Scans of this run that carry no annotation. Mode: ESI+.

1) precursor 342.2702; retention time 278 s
Mz = np.array([77.9168,105.0332,163.0746,181.1555,204.0207,240.2309,241.2339,242.2362,283.1891,324.2220,324.3044])
height = np.array([2.6,5.4,13.1,2.2,2.0,100.0,15.4,2.9,3.3,2.1,2.1])

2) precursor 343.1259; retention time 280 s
Mz = np.array([105.0328,153.0191,163.0754,181.0095,195.0264,210.0711,211.0787,226.2186,238.0656,240.2316,241.2350,254.0962,256.0733,266.0560,267.0652,282.0843,283.8879,284.0662,297.0797,327.0925,328.0927,330.1197])
height = np.array([8.1,4.8,20.8,4.0,3.3,3.1,3.0,3.1,2.9,100.0,21.1,2.9,8.0,3.3,5.5,6.2,3.6,5.1,3.4,3.5,4.2,3.0])

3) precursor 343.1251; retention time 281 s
Mz = np.array([105.0322,153.0176,163.0744,169.1227,171.0257,181.0134,195.0403,197.0640,197.1115,226.0644,234.1027,240.2311,241.2360,242.0535,242.2358,252.1320,255.9154,270.0498,285.0793,298.0731,300.0879,328.0899])
height = np.array([5.8,14.1,22.1,4.4,4.1,4.6,3.7,3.7,3.7,3.9,4.4,100.0,23.1,3.7,3.7,3.7,4.8,5.8,12.2,3.9,3.9,4.9])

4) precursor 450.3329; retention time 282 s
Mz = np.array([105.0706,106.0748,109.0979,129.0661,142.0861,146.0920,151.0192,161.0939,177.1347,189.1616,279.1477,307.1862,339.2656,359.2470,362.9494,393.0838,404.2927,414.2982,415.3033,431.3258,432.3073,448.1095])
height = np.array([11.0,6.4,8.2,7.3,6.7,7.0,8.5,11.0,7.3,9.8,7.0,7.0,12.2,7.3,6.7,10.4,6.7,100.0,16.2,6.7,14.9,9.4])

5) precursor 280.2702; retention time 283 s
Mz = np.array([106.0625,107.0867,112.0792,120.0784,133.1018,152.1133,164.1031,165.1234,177.1241,213.9171,221.1193,239.1302,240.2691,244.8797,249.2359,250.2579,262.2546,263.1569,263.2372,278.1773,278.2467])
height = np.array([45.4,43.6,41.8,34.5,34.5,43.6,36.4,54.5,36.4,34.5,40.0,36.4,36.4,49.1,34.5,100.0,29.1,34.5,30.9,45.4,63.6])

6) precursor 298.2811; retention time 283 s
Mz = np.array([95.0836,101.0554,112.0707,123.1125,137.1287,166.1724,167.1786,177.1293,189.1599,197.1838,199.1738,201.0920,201.1850,212.0523,245.2251,257.2448,258.2516,259.0991,275.2562,280.2617,281.2663,283.1445])
height = np.array([6.1,6.7,6.4,7.0,6.4,8.2,5.8,6.4,5.8,6.4,6.4,7.0,6.1,6.7,10.6,59.3,7.6,6.4,15.8,100.0,23.1,6.1])

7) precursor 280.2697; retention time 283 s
Mz = np.array([93.0599,106.0625,118.0759,123.1147,149.1329,168.1749,188.1140,223.0153,229.0139,248.2405,250.2526,258.1272,263.2277,265.1409,278.1919,278.2419])
height = np.array([70.0,46.0,42.0,40.0,44.0,40.0,52.0,42.0,40.0,34.0,68.0,46.0,50.0,44.0,36.0,100.0])

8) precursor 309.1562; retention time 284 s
Mz = np.array([107.0472,115.0569,119.0516,133.0646,137.0598,147.0782,161.0595,162.0666,163.0743,173.0989,179.0796,185.0960,187.0767,201.0892,219.0782,221.1243,235.0724,249.1276,255.1029,259.1099,267.1010,277.1245])
height = np.array([56.9,35.3,100.0,49.0,76.5,41.2,84.3,72.5,33.3,36.3,36.3,60.8,36.3,41.2,42.2,39.2,49.0,44.1,58.8,38.2,65.7,58.8])

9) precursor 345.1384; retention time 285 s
Mz = np.array([105.0336,106.0380,122.9758,163.0761,197.0612,210.8728,240.2308,241.2385,245.8763,285.2058,292.2018,297.1880,302.1336,343.2899])
height = np.array([15.5,8.2,8.6,31.4,7.8,8.2,100.0,22.9,9.0,6.5,8.2,7.8,5.7,8.2])

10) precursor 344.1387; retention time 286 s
Mz = np.array([91.0532,105.0324,111.0430,117.0241,155.0686,163.0738,164.0750,173.1068,185.0373,239.0934,240.2308,241.2319,250.9242,251.0798,251.1605,252.0814,254.2516,261.1097,273.0619,291.1932,324.1826,327.2109])
height = np.array([10.6,18.5,10.1,16.3,29.1,59.0,25.1,13.2,11.5,11.0,100.0,30.4,14.1,21.6,10.1,11.9,23.3,10.1,15.9,17.2,11.0,15.9])

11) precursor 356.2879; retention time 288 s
Mz = np.array([105.0310,131.0477,155.0749,163.0765,195.1770,196.1785,197.1142,199.9462,213.1838,215.9671,246.2193,254.2454,270.0909,296.2325,297.2041,298.2104,299.0451,300.1945,313.3055,337.2631,354.1063])
height = np.array([14.3,13.6,19.3,34.3,14.3,17.1,13.6,14.3,23.6,14.3,15.0,9.3,14.3,13.6,100.0,46.4,14.3,13.6,20.7,16.4,17.1])

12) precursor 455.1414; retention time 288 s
Mz = np.array([91.0532,115.0047,149.0588,154.0762,156.9547,157.0618,227.0775,239.0779,275.2088,281.1476,307.1164,320.9404,331.2403,339.2275,369.2679,381.0666,384.4505,391.9597,392.9010,425.0760,440.1000,441.1149])
height = np.array([50.0,50.0,60.0,55.0,47.5,52.5,55.0,60.0,67.5,47.5,62.5,50.0,55.0,77.5,52.5,52.5,55.0,50.0,60.0,57.5,100.0,55.0])

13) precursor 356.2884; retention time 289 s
Mz = np.array([111.0859,125.0170,125.0970,143.9955,163.0737,195.1706,196.1734,213.1807,213.2150,237.0657,242.8648,297.2051,298.2104,299.2137,310.0291,317.1018,319.2260,322.2740,331.2368,337.2267,353.3514,354.2789])
height = np.array([8.3,9.2,8.7,8.7,8.3,24.5,10.5,8.3,10.0,9.2,8.7,100.0,46.3,10.0,9.6,9.2,13.1,8.7,9.2,10.5,10.0,9.6])

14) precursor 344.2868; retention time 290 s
Mz = np.array([89.0609,105.0319,163.0741,164.0765,165.0877,181.1180,183.1738,216.0957,216.1542,226.0661,240.2306,241.2365,248.1574,254.2408,261.0969,278.0758,285.2073,286.2087,291.1967,303.9714,317.2718,329.0116])
height = np.array([12.2,29.7,62.8,9.3,11.6,14.5,9.3,17.4,14.0,12.2,100.0,20.3,12.2,9.3,11.6,11.0,67.5,14.0,22.1,12.2,17.4,15.1])

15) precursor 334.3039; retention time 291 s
Mz = np.array([137.0273,149.0576,153.1276,180.8906,209.0521,211.1991,212.2414,213.2468,280.2585,291.7125,298.2741,298.8800,308.9028,313.0469,316.2851,317.2891,318.2868,332.3137])
height = np.array([12.6,52.2,13.8,12.6,13.2,12.0,10.7,16.3,12.0,13.8,10.1,14.5,13.8,12.0,100.0,10.1,13.8,21.4])

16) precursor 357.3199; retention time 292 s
Mz = np.array([105.0331,143.9883,152.0593,163.0741,171.8482,220.1506,251.0722,254.2467,255.1207,255.2513,297.2049,298.2033,303.2057,311.2449,319.1249,332.2759,333.2152,336.1686,354.9864,355.2795])
height = np.array([4.6,6.9,6.9,15.0,6.5,7.8,7.5,100.0,8.5,16.3,10.8,6.9,6.5,11.1,6.9,6.5,6.5,8.8,6.9,17.0])

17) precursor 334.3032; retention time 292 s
Mz = np.array([105.0333,132.0990,149.0582,150.0629,198.0699,198.9495,225.2208,259.9031,270.2766,288.2862,303.2334,316.2824,317.2884,319.2721,332.2397,332.3139])
height = np.array([4.4,7.2,8.8,6.0,6.0,6.6,6.6,6.3,15.7,6.9,6.9,12.9,5.3,9.1,6.9,100.0])

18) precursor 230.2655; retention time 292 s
Mz = np.array([89.0815,121.0980,133.9633,137.0552,158.9612,163.9376,166.1623,181.9469,211.0720,212.2337,213.9151,228.2668])
height = np.array([21.6,23.9,23.9,25.0,21.6,21.6,25.0,34.1,22.7,15.9,22.7,100.0])

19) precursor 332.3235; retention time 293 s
Mz = np.array([88.0749,106.0380,125.0904,147.1158,149.0593,197.1198,234.9491,248.0008,254.9938,257.1158,270.2783,270.3132,278.1919,289.9665,294.2754,295.2746,309.6722,316.2856,329.2208,330.2090])
height = np.array([27.3,22.7,22.7,26.1,100.0,21.6,22.7,21.6,23.9,29.5,33.0,22.7,27.3,21.6,39.8,22.7,25.0,22.7,22.7,22.7])

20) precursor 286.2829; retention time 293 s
Mz = np.array([94.0715,103.0720,111.0838,123.1170,187.1692,195.0818,211.9801,217.0701,266.2006,268.2644,284.2933])
height = np.array([50.0,50.0,55.0,100.0,50.0,60.0,57.5,47.5,55.0,50.0,47.5])

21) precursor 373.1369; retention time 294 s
Mz = np.array([127.0437,140.0108,161.0335,162.0670,174.0656,183.0308,211.0723,227.0711,228.0388,229.0515,236.0506,244.0697,271.0594,283.0538,299.0515,300.0625,315.0882,332.0299,343.0803,344.0770,345.2700,349.9739])
height = np.array([58.0,42.0,42.0,42.0,48.0,76.0,48.0,74.0,58.0,62.0,44.0,66.0,54.0,66.0,44.0,60.0,44.0,44.0,100.0,66.0,44.0,50.0])

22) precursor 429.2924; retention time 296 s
Mz = np.array([119.0850,135.0793,141.0713,151.1120,155.9898,173.1277,193.8757,216.9294,238.0738,243.1809,264.8917,266.1089,267.1177,268.1113,313.0188,316.0759,394.2579,394.3684,404.9125,427.2462,427.2967])
height = np.array([54.1,27.0,31.1,25.7,25.7,25.7,31.1,25.7,29.7,25.7,28.4,62.2,27.0,27.0,28.4,25.7,29.7,27.0,31.1,100.0,37.9])

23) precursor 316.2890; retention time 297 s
Mz = np.array([95.0866,105.0343,109.0999,125.1326,130.0845,138.0298,141.1303,147.1232,149.0595,150.0630,159.1216,250.1438,254.2436,262.2546,268.2617,280.2628,281.2617,282.2688,290.8880,298.2736,299.2733,311.2661])
height = np.array([10.2,14.1,11.7,12.2,11.7,10.2,11.2,10.7,36.1,19.5,10.2,10.2,51.2,21.0,18.5,50.2,14.6,20.0,11.7,100.0,22.9,15.1])

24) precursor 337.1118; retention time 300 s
Mz = np.array([151.0926,177.0925,178.1285,203.1017,232.1388,241.0434,241.9889,269.1640,269.2488,283.1764,303.2303,303.2545,324.1578,331.2130,335.2203,335.3359])
height = np.array([88.5,73.1,73.1,76.9,92.3,88.5,80.7,73.1,100.0,73.1,73.1,80.7,84.6,80.7,73.1,57.7])

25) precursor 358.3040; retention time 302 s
Mz = np.array([98.0011,105.0336,113.9773,144.1005,151.1487,157.0145,158.9637,163.0745,164.0721,175.1110,204.8593,245.1505,251.9552,277.2112,279.0149,299.0520,299.2242,300.2231,310.2602,318.2464,340.2821,356.2823])
height = np.array([32.0,56.4,25.6,25.6,29.5,55.1,34.6,100.0,25.6,26.9,26.9,28.2,26.9,26.9,26.9,29.5,66.6,61.5,28.2,29.5,65.4,29.5])

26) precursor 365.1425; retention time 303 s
Mz = np.array([109.1020,168.9235,218.0113,274.0491,291.2000,313.0997,333.9233,348.2451,363.2019])
height = np.array([100.0,74.1,74.1,77.8,77.8,77.8,74.1,74.1,55.6])

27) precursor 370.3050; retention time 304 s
Mz = np.array([103.0394,112.9903,209.1958,217.1022,219.0781,221.2227,229.1454,253.1746,254.2470,276.9430,297.1811,310.2076,311.2186,312.2243,327.2984,331.1353,368.2827])
height = np.array([9.4,13.1,12.5,13.1,15.6,12.5,10.0,13.8,100.0,15.6,13.1,12.5,26.3,15.0,10.6,13.1,8.8])

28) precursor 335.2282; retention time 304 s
Mz = np.array([123.0772,151.0948,178.0779,248.0477,256.9499,288.7218,293.9442,296.9035,310.1515,333.1654,333.2038])
height = np.array([100.0,73.1,80.7,84.6,73.1,96.1,73.1,80.7,73.1,65.4,100.0])

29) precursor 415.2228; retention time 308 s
Mz = np.array([91.0571,103.0539,104.0614,105.0657,107.0869,119.0853,120.0883,133.0628,135.0817,136.0864,159.1117,185.0807,219.8883,240.1367,244.1275,264.0931,275.8788,288.8808,302.1855,306.8588,317.0983,413.2764])
height = np.array([7.0,8.8,12.5,8.4,7.3,100.0,21.6,12.1,13.9,8.1,8.8,8.1,8.8,8.4,9.5,9.2,9.5,8.1,7.7,8.1,7.3,11.7])

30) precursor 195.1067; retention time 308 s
Mz = np.array([95.0507,105.0311,121.0298,147.0726,147.1136,148.0580,149.0599,150.0665,151.0754,155.0823,160.0711,167.0705,168.0724,172.9786,176.0014,181.0886,193.0462,193.1263,193.1954])
height = np.array([5.8,5.3,6.6,5.5,6.1,5.3,13.7,4.0,6.1,5.0,5.3,100.0,12.9,6.1,6.1,5.0,5.0,6.3,5.8])

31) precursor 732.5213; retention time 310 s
Mz = np.array([107.0887,177.1055,242.2733,258.8176,270.2832,283.2800,300.2906,301.3081,315.3516,316.3202,317.3221,318.2996,319.3012,320.3027,321.1897,371.3325,403.4774,415.2106,437.1905,462.1951,470.2700,641.8793])
height = np.array([2.3,2.4,2.5,2.3,3.0,2.8,6.4,3.0,2.6,19.2,9.9,100.0,32.7,4.1,2.4,2.9,2.5,4.1,3.3,2.4,2.5,2.4])

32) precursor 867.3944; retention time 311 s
Mz = np.array([131.0863,177.0526,223.1430,231.0976,248.1541,381.1712,393.3124,404.7563,409.2809,420.0210,438.0863,453.1658,453.2550,454.1664,455.1645,507.2144,541.9073,814.3229])
height = np.array([5.8,5.8,5.8,6.4,5.8,5.8,6.1,9.8,5.2,7.0,5.8,100.0,6.7,24.5,15.0,5.8,6.1,6.4])

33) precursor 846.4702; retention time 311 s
Mz = np.array([108.0854,119.0838,142.9381,160.1213,210.7746,211.1326,217.0172,240.2659,281.1375,283.2616,294.8789,369.1951,412.9975,415.2094,416.2092,431.9452,432.2414,437.1955,684.4609,690.6123,694.8141,815.2650])
height = np.array([8.6,28.1,7.3,7.9,8.3,6.9,7.9,6.9,7.3,7.3,8.3,6.9,6.9,28.4,14.2,7.6,13.2,100.0,7.9,7.9,7.3,7.3])

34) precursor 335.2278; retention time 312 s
Mz = np.array([149.0621,157.0344,183.1678,193.0820,215.1760,217.0846,248.1823,267.1647,333.2086])
height = np.array([57.1,57.1,71.4,54.3,60.0,54.3,60.0,68.6,100.0])

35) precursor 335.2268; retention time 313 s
Mz = np.array([107.0928,121.0651,135.1163,149.0591,151.0704,154.1256,165.1439,180.9869,195.0922,206.1617,211.2049,276.8802,292.2323,308.2568,308.9448,317.1478,318.2179,319.1869,319.2863,323.9500,331.2204,333.2007])
height = np.array([67.6,79.4,79.4,94.1,76.5,55.9,61.8,58.8,55.9,55.9,67.6,55.9,55.9,76.5,70.6,67.6,70.6,100.0,61.8,55.9,58.8,88.2])

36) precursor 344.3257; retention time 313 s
Mz = np.array([105.0338,106.0359,109.0999,120.0806,163.0766,175.1531,225.2233,226.2275,240.2302,241.2356,273.2564,276.0802,276.2649,278.2831,284.1357,296.1025,304.9218,308.2324,308.2935,309.2982,326.3035,327.3008])
height = np.array([17.1,8.0,8.7,9.1,28.0,8.0,17.5,8.4,12.7,9.1,8.7,9.5,13.8,17.8,9.1,7.6,8.0,7.6,100.0,26.9,26.2,13.8])

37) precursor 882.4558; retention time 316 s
Mz = np.array([111.0414,123.0839,127.0734,155.0699,157.0718,185.1320,195.1207,200.0953,217.1056,262.1548,265.1078,273.0626,327.1535,372.1618,557.4994,601.2648,662.8971,751.0612,753.3677,776.4280,865.4018,866.4039])
height = np.array([28.8,14.4,29.6,100.0,15.9,15.9,20.5,16.7,15.2,14.4,19.7,18.9,18.2,14.4,21.2,14.4,18.9,15.9,17.4,14.4,55.3,19.7])

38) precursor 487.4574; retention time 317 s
Mz = np.array([143.0999,159.1267,183.1706,188.9741,219.1489,221.1134,243.1002,244.0280,244.2260,244.2610,244.8922,245.1423,245.2284,252.8048,266.2089,267.2158,297.1709,305.0573,336.1578,411.2663,442.1574,445.2787])
height = np.array([3.7,3.5,3.9,3.5,3.7,3.7,4.1,3.5,100.0,4.2,3.7,5.7,26.0,4.2,20.7,3.5,3.9,4.4,3.7,4.2,5.0,3.7])

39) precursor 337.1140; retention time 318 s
Mz = np.array([135.1209,159.9628,192.0860,207.1162,235.0830,257.2495,334.8648,335.1559,335.2179])
height = np.array([13.0,12.3,14.9,12.3,12.3,12.3,13.6,14.3,100.0])

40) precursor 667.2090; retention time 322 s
Mz = np.array([105.0343,121.0979,149.0660,187.0249,235.0860,243.1528,310.0145,337.1002,353.0776,354.0802,354.9750,355.0764,356.0771,360.9407,409.1680,453.5421,486.6643,557.9404,575.9328])
height = np.array([8.1,4.2,4.6,4.8,4.2,4.6,3.7,2.9,100.0,26.0,5.8,15.0,4.8,4.6,4.8,4.8,4.6,4.2,3.1])

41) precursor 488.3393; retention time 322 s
Mz = np.array([105.0336,149.0599,160.9902,179.0017,197.0115,215.0209,334.0955,335.1001])
height = np.array([17.2,9.9,6.7,4.9,7.0,4.0,100.0,5.6])

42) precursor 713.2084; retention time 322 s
Mz = np.array([117.0037,149.0580,150.0701,160.9934,161.9909,179.0002,197.0102,200.0445,203.1865,210.9997,233.1695,267.0540,285.0630,338.1018,353.9643,372.0887,399.0732,400.0775,417.0846,418.0887,527.1937,634.3809])
height = np.array([7.0,22.3,6.2,11.3,6.4,12.3,11.8,5.6,5.6,6.2,5.9,5.1,10.7,6.7,5.6,7.5,100.0,22.3,22.5,8.6,6.2,5.9])

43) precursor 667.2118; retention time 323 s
Mz = np.array([105.0310,105.0656,107.0907,149.0635,150.0638,151.0679,169.0977,221.9951,285.0445,337.1103,351.1175,352.1226,353.0785,354.0851,355.0755,386.0463,491.6682,500.9962,513.2770,637.5394,647.0372,665.2941])
height = np.array([6.2,5.7,6.0,6.8,8.9,6.2,6.0,6.0,6.5,6.0,10.7,7.1,100.0,41.7,7.4,7.7,6.8,7.4,6.2,6.2,6.2,6.2])

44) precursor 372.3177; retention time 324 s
Mz = np.array([93.0676,137.0924,149.0582,159.0990,211.2049,223.1460,239.1763,254.2387,257.9612,265.2120,268.2622,291.0778,304.1465,313.2361,327.0598,333.1571,336.0301,339.0545,345.1144,357.1059,370.3093])
height = np.array([24.3,10.5,100.0,11.0,13.3,12.7,11.0,10.5,12.7,12.2,45.3,12.2,12.7,26.5,10.5,11.6,12.2,11.0,10.5,11.0,9.4])

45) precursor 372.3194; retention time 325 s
Mz = np.array([144.1004,149.0592,165.9650,211.2037,212.2145,239.1578,255.2287,268.0786,268.2603,272.1237,305.9190,313.2367,314.2381,328.0070,331.1208,335.1596,336.1285,337.2338,342.1513,342.2322,353.2391,370.2975])
height = np.array([19.0,88.0,20.0,43.0,27.0,19.0,21.0,27.0,100.0,21.0,23.0,59.0,35.0,15.0,24.0,24.0,21.0,20.0,21.0,25.0,22.0,23.0])

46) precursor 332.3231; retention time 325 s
Mz = np.array([97.9932,105.0340,106.0366,125.0947,140.9886,141.1751,142.0079,148.9689,149.0594,150.0624,175.0373,195.0984,270.0811,279.2805,292.8647,296.2898,297.2942,305.1371,308.8609,314.3073,315.3170])
height = np.array([4.2,28.4,4.8,3.5,2.7,2.8,3.0,3.0,100.0,10.7,3.4,2.8,3.7,3.0,3.3,4.9,3.0,2.7,3.5,7.8,2.1])

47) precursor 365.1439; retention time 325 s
Mz = np.array([97.0370,111.9803,131.0818,172.0959,210.8525,261.0935,323.1610,325.1641,326.0358,327.7900,329.2567,341.1260,342.2359,363.1567])
height = np.array([27.0,25.7,40.6,25.7,27.0,32.4,100.0,64.9,29.7,29.7,29.7,27.0,27.0,29.7])

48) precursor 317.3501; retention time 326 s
Mz = np.array([97.0977,99.1143,105.0323,117.0692,141.1608,141.9604,149.0593,150.0631,151.1089,157.1266,171.9707,178.1574,189.1544,191.1832,208.1418,209.0104,212.0850,222.1891,247.0841,253.2537,263.2338,298.3134])
height = np.array([6.0,6.3,19.6,6.7,6.7,17.5,100.0,24.5,6.3,6.3,7.3,9.7,6.7,6.0,6.3,6.0,8.5,6.3,6.7,8.2,10.6,6.7])

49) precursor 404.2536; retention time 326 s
Mz = np.array([105.0677,107.0492,116.0004,117.0692,131.9703,135.0798,173.0995,191.1060,192.1086,193.9199,199.0784,211.9296,237.1480,259.1311,339.0873,341.1298,347.1376,359.1399,360.6726,364.1524,371.2446,382.1631])
height = np.array([10.6,13.8,11.4,10.6,9.8,32.1,11.0,93.5,14.6,13.0,13.0,24.4,100.0,9.8,12.6,19.5,9.8,15.4,10.2,9.8,11.0,13.0])

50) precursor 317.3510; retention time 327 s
Mz = np.array([105.0314,121.1001,136.0793,139.1087,141.0977,141.1656,149.0594,150.0625,151.0650,216.1365,223.0634,245.2199,253.2473,299.0656,307.9356,313.2719])
height = np.array([17.7,7.7,7.7,8.1,8.9,10.1,100.0,39.9,6.9,8.1,10.5,7.3,9.7,7.7,9.3,9.7])

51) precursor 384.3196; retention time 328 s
Mz = np.array([119.0652,136.9223,158.0699,168.1387,191.1048,198.0669,223.2068,224.0793,237.1437,241.1140,272.8324,282.2759,284.0919,305.1056,305.1681,323.1218,324.1214,325.2351,326.2426,341.1307,359.1426,382.1501])
height = np.array([17.6,18.5,18.5,17.6,33.3,20.4,44.4,18.5,17.6,18.5,19.4,43.5,20.4,31.5,22.2,38.9,23.2,100.0,33.3,51.8,40.7,29.6])

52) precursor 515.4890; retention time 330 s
Mz = np.array([122.0647,183.1732,240.2312,241.2089,258.2413,258.2766,259.2436,259.2825,260.2473,260.2878,261.1084,283.2638,284.2766,305.8737,311.1993,354.2300,356.8467,367.0857,513.2539])
height = np.array([4.7,6.6,4.4,3.7,100.0,12.5,26.0,9.8,7.4,4.9,8.6,6.1,4.9,4.9,6.6,4.7,7.6,6.1,4.4])

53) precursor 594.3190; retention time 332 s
Mz = np.array([117.0929,202.8183,239.1302,251.1541,265.1796,289.1452,291.1345,303.1365,311.1249,311.3326,312.1287,313.1190,327.0902,329.1359,335.2178,337.1070,341.1223,382.2628,549.2585,559.3549,575.3448])
height = np.array([8.0,7.3,8.0,8.0,11.8,13.0,6.9,7.3,100.0,8.0,10.3,7.3,6.5,8.4,7.6,10.7,7.6,9.9,9.9,8.8,6.1])

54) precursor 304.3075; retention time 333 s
Mz = np.array([91.0526,92.0614,106.0934,109.0272,109.0625,123.0419,129.0728,204.9702,212.2337,213.2397])
height = np.array([52.9,21.8,21.8,24.1,21.8,23.0,24.1,24.1,100.0,16.1])

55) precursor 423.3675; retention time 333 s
Mz = np.array([93.0657,97.1056,115.9597,123.0507,149.0951,157.1216,183.1356,223.1698,230.9345,247.9506,250.9462,252.9374,266.8821,281.1275,320.2933,321.2958,322.2985,359.1187,381.1014,382.1578,398.1267,421.3137])
height = np.array([4.0,3.5,4.8,4.6,3.7,3.5,3.8,3.7,4.6,3.7,3.7,5.9,4.2,3.8,100.0,31.4,3.5,4.0,3.7,6.0,4.4,3.7])

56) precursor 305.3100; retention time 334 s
Mz = np.array([91.0608,113.0536,123.0772,169.0864,175.1241,179.0130,183.1006,195.1179,208.9659,212.2361,285.2696,303.1883])
height = np.array([63.2,52.7,57.9,57.9,52.7,65.8,60.5,60.5,50.0,100.0,50.0,44.7])

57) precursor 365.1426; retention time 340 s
Mz = np.array([124.0076,133.0192,179.1807,198.8963,211.0144,218.0759,229.0291,243.0972,284.1928,305.1859,306.1696,341.1241,349.3788,358.1927,361.2017,363.1502])
height = np.array([66.7,70.0,80.0,66.7,76.7,63.3,73.3,76.7,76.7,70.0,73.3,100.0,73.3,93.3,66.7,43.3])

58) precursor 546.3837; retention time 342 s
Mz = np.array([115.9597,149.0563,157.0917,157.1191,184.0677,215.9583,243.1299,254.2070,267.2330,370.2312,389.2524,403.2818,432.4992,448.1220,484.8636,490.4878,503.3163,504.3313,526.9748,536.9850,543.6722])
height = np.array([56.4,48.7,53.8,59.0,59.0,48.7,53.8,56.4,56.4,56.4,51.2,48.7,64.1,64.1,51.2,48.7,100.0,69.2,51.2,61.5,48.7])

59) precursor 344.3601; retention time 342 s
Mz = np.array([105.0340,115.9555,119.0493,143.0855,163.0735,164.0722,227.1974,253.2095,265.9281,301.0390,304.9288,309.2209,320.1679])
height = np.array([78.2,38.2,43.7,34.6,100.0,30.9,34.6,40.0,36.4,41.8,34.6,38.2,34.6])

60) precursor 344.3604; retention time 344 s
Mz = np.array([105.0340,109.1020,112.0939,149.0588,163.0750,227.0206,240.2310,267.0998,273.1546,283.1681,296.2565,297.2997,300.9046,300.9391,309.0602,328.3231,341.1188,341.3539,342.3568])
height = np.array([50.0,20.2,19.3,19.3,100.0,17.5,23.7,19.3,23.7,17.5,18.4,40.4,22.8,19.3,18.4,13.2,17.5,16.7,93.9])

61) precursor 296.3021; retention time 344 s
Mz = np.array([93.0695,103.0760,152.9678,165.1669,168.8719,219.2048,233.1697,236.9401,237.1881,239.0472,257.2413,258.2539,275.2680,280.7444,294.2205])
height = np.array([52.2,54.6,52.2,43.2,43.2,54.6,52.2,47.7,54.6,43.2,100.0,47.7,34.1,47.7,45.4])

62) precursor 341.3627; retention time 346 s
Mz = np.array([105.0308,163.0756,164.0784,195.1705,207.1276,215.1584,223.9187,231.2064,239.1055,240.2331,282.9839,285.2761,295.1827,296.2941,297.2948,331.2184,338.6884,339.1104,339.2140])
height = np.array([33.1,100.0,33.1,20.9,16.5,27.0,22.6,16.5,18.3,12.2,17.4,17.4,16.5,60.0,20.0,16.5,17.4,36.5,18.3])

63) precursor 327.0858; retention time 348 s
Mz = np.array([127.1466,138.9938,143.0926,149.1364,152.0626,155.0475,167.1786,169.1912,170.0778,201.1878,205.1779,215.0225,247.2404,251.2044,253.0575,263.9015,268.2674,270.2378,285.2763,286.2796,303.2881,325.3318])
height = np.array([14.0,13.4,14.0,13.4,27.4,13.4,14.7,14.7,14.0,14.0,14.7,17.8,25.5,15.9,13.4,28.7,14.7,16.6,100.0,33.1,35.7,14.0])

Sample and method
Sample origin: Homo sapiens
Mass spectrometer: maXis
Study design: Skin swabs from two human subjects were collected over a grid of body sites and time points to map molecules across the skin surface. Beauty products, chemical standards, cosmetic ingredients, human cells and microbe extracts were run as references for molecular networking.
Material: skin swab
Study: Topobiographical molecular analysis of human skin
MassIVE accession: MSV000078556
